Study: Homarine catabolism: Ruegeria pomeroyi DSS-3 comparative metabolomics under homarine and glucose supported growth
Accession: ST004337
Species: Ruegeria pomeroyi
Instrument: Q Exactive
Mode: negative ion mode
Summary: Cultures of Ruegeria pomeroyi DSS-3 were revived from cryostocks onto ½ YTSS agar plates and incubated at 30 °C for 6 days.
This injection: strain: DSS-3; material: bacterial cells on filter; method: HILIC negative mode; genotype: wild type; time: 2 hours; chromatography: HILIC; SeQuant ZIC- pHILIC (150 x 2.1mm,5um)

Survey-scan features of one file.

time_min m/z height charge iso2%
4.44 273.076 7.0e4 - -
4.44 124.983 4.7e4 - -
4.44 225.089 4.6e4 - -
4.46 115.075 1.6e5 - -
4.46 82.048 9.1e4 - -
4.46 61.004 7.5e4 - -
4.49 235.953 4.3e5 - -
4.49 199.170 1.3e5 - -
4.49 147.962 1.1e5 - -
4.49 178.081 1.0e5 - -
4.49 116.024 7.1e4 - -
4.49 89.013 6.1e4 - -
4.49 315.928 4.5e4 - -
4.51 146.965 3.5e5 - -
4.51 63.991 1.8e5 - -
4.51 126.904 1.7e5 - -
4.51 391.908 7.1e4 - -
4.51 146.024 4.4e4 - -
4.52 236.952 5.2e4 - -
4.54 180.094 2.4e5 - -
4.54 190.036 1.1e5 - -
4.56 202.073 5.2e4 - -
4.56 165.077 5.2e4 - -
4.56 207.066 5.1e4 - -
4.56 184.062 3.9e4 - -
4.56 168.999 3.5e4 - -
4.57 180.090 1.1e5 - -
4.57 114.935 5.0e4 - -
4.59 89.013 5.0e4 - -
4.59 255.088 4.8e4 - -
4.62 76.987 8.2e4 - -
4.62 257.935 5.4e4 - -
4.62 152.046 5.1e4 - -
4.62 113.035 4.9e4 - -
4.62 474.286 3.9e4 - -
4.62 123.019 3.8e4 - -
4.63 261.096 1.7e5 - -
4.63 141.001 7.8e4 - -
4.63 137.035 6.1e4 - -
4.63 84.027 5.8e4 - -
